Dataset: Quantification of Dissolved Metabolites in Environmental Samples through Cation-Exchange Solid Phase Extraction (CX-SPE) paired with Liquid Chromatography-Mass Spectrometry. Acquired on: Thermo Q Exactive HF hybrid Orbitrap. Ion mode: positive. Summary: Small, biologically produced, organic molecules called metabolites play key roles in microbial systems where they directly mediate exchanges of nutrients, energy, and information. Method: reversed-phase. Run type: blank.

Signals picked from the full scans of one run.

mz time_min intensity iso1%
118.065 0.62 2.4e7 9
102.034 0.62 1.2e7 -
154.990 0.62 1.9e6 -
102.092 0.62 1.8e6 -
223.988 0.62 6.7e5 -
214.089 0.63 1.3e8 11
158.027 0.63 8.1e6 5
164.921 0.63 7.5e6 -
141.000 0.63 5.0e6 -
215.090 0.63 8.9e5 -
212.074 0.63 7.5e5 -
113.964 0.63 6.0e5 -
111.021 0.63 1.3e6 -
139.988 0.63 1.1e6 -
413.266 0.63 7.2e5 -
164.930 0.64 2.3e6 -
185.115 0.64 1.1e6 -
256.821 0.64 3.8e6 -
324.808 0.64 3.5e6 -
382.767 0.64 3.1e6 -
254.824 0.64 2.7e6 -
198.862 0.64 2.7e6 -
322.811 0.64 2.6e6 -
196.865 0.64 2.6e6 -
314.779 0.64 2.5e6 -
138.906 0.64 2.0e6 -
380.770 0.64 2.0e6 -
384.764 0.64 1.9e6 -
440.725 0.64 1.8e6 -
258.818 0.64 1.8e6 -
508.713 0.64 1.7e6 -
316.776 0.64 1.7e6 -
326.805 0.64 1.7e6 -
372.738 0.64 1.6e6 -
448.757 0.64 1.6e6 -
442.722 0.64 1.6e6 -
312.782 0.64 1.5e6 -
140.903 0.64 1.4e6 -
510.710 0.64 1.4e6 -
374.735 0.64 1.2e6 -
268.846 0.64 1.2e6 -
566.672 0.64 1.2e6 -
430.697 0.64 1.1e6 -
568.669 0.64 1.1e6 -
432.694 0.64 1.1e6 -
498.684 0.64 1.1e6 -
500.681 0.64 1.1e6 -
438.728 0.64 1.0e6 -
506.716 0.64 9.5e5 -
558.640 0.64 8.6e5 -
370.741 0.64 8.4e5 -
200.859 0.64 8.4e5 -
646.685 0.64 7.8e5 -
626.627 0.64 7.7e5 -
490.652 0.64 7.3e5 -
444.719 0.64 7.3e5 -
624.630 0.64 7.0e5 -
488.655 0.64 6.4e5 -
556.643 0.64 6.4e5 -
692.617 0.64 6.4e5 -
502.678 0.64 6.2e5 -
386.761 0.64 6.0e5 -
694.614 0.64 5.8e5 -
512.707 0.64 5.8e5 -
752.573 0.64 5.4e5 -
206.894 0.65 8.8e6 -
208.891 0.65 5.9e6 -
392.795 0.65 4.5e6 -
264.852 0.65 4.0e6 -
332.840 0.65 3.9e6 -
266.849 0.65 3.7e6 -
334.837 0.65 3.5e6 -
390.798 0.65 3.3e6 -
96.922 0.65 2.7e6 -
450.754 0.65 2.7e6 -
458.786 0.65 2.4e6 -
518.742 0.65 2.3e6 -
394.793 0.65 2.1e6 -
586.729 0.65 1.8e6 -
452.751 0.65 1.7e6 -
576.700 0.65 1.6e6 -
520.739 0.65 1.4e6 -
462.780 0.65 1.4e6 -
516.745 0.65 1.3e6 -
578.697 0.65 1.2e6 -
644.688 0.65 1.2e6 -
336.834 0.65 1.1e6 -
210.888 0.65 9.8e5 -
98.919 0.65 9.7e5 -
408.769 0.65 9.0e5 -
634.659 0.65 9.0e5 -
636.656 0.65 8.9e5 -
702.646 0.65 8.5e5 -
406.772 0.65 7.0e5 -
574.703 0.65 7.0e5 -
704.643 0.65 6.9e5 -
282.823 0.65 6.7e5 -
642.691 0.65 6.6e5 -
770.634 0.65 6.5e5 -
772.630 0.65 6.5e5 -
762.602 0.65 6.1e5 -
398.741 0.65 6.0e5 -
280.826 0.65 5.8e5 -
340.782 0.65 5.7e5 -
466.728 0.65 5.7e5 -
838.621 0.65 5.4e5 -
400.827 0.65 4.6e6 4
274.881 0.65 4.1e6 -
460.783 0.65 3.2e6 -
276.878 0.65 2.8e6 -
528.770 0.65 2.5e6 -
596.758 0.65 2.0e6 -
526.773 0.65 1.8e6 -
404.821 0.65 1.5e6 -
222.868 0.65 1.4e6 -
594.761 0.65 1.4e6 -
148.935 0.65 1.2e6 -
654.716 0.65 1.2e6 -
588.726 0.65 1.1e6 -
722.704 0.65 1.1e6 -
584.732 0.65 1.1e6 -
530.767 0.65 1.1e6 -
472.809 0.65 1.1e6 -
418.798 0.65 9.9e5 -
712.675 0.65 9.5e5 -
416.801 0.65 9.0e5 -
656.713 0.65 8.7e5 -
224.865 0.65 8.3e5 -
714.672 0.65 8.3e5 -
598.755 0.65 8.2e5 -
348.814 0.65 7.9e5 -
652.719 0.65 7.6e5 -
350.811 0.65 7.5e5 -
780.662 0.65 7.3e5 -
290.855 0.65 7.1e5 -
724.701 0.65 7.1e5 -
544.745 0.65 6.6e5 -
346.863 0.65 6.6e5 -
476.757 0.65 6.3e5 -
782.659 0.65 6.0e5 -
720.707 0.65 6.0e5 -
474.760 0.65 5.6e5 -
216.923 0.66 3.6e7 2
410.856 0.66 7.2e6 4
342.869 0.66 6.3e6 3
468.815 0.66 3.4e6 5
277.098 0.66 3.3e6 13
536.802 0.66 2.9e6 -
538.799 0.66 2.7e6 -
604.790 0.66 2.1e6 11
426.830 0.66 1.6e6 -
674.774 0.66 1.5e6 -
358.842 0.66 1.3e6 -
664.745 0.66 1.3e6 -
662.748 0.66 1.2e6 -
732.733 0.66 1.0e6 -
428.827 0.66 9.7e5 -
540.796 0.66 9.0e5 -
360.840 0.66 8.5e5 -
414.850 0.66 8.5e5 -
800.720 0.66 8.4e5 -
666.742 0.66 8.2e5 -
730.736 0.66 8.0e5 -
486.786 0.66 7.9e5 -
484.789 0.66 7.8e5 -
790.691 0.66 7.4e5 -
552.776 0.66 7.1e5 -
608.784 0.66 6.8e5 -
554.773 0.66 6.6e5 -
798.723 0.66 6.5e5 -
622.761 0.66 6.5e5 -
858.679 0.66 5.5e5 -
478.844 0.66 5.0e6 6
232.897 0.66 5.0e6 -
284.910 0.66 4.3e6 4
546.831 0.66 3.6e6 -
614.818 0.66 2.7e6 -
548.828 0.66 2.3e6 -
234.894 0.66 1.6e6 -
672.777 0.66 1.4e6 -
740.765 0.66 1.0e6 -
742.761 0.66 9.6e5 -
494.817 0.66 9.3e5 -
808.752 0.66 8.4e5 -
562.805 0.66 8.1e5 -
300.884 0.66 8.1e5 -
810.749 0.66 7.4e5 -
496.814 0.66 6.7e5 -
278.893 0.66 6.6e5 -
868.707 0.66 6.2e5 -
352.897 0.67 1.0e7 4
420.885 0.67 9.9e6 5
488.872 0.67 7.3e6 8
556.860 0.67 5.4e6 8
682.806 0.67 2.2e6 14
368.871 0.67 2.1e6 -
616.815 0.67 2.0e6 -
436.859 0.67 1.9e6 -
750.793 0.67 1.5e6 -
818.781 0.67 1.1e6 -
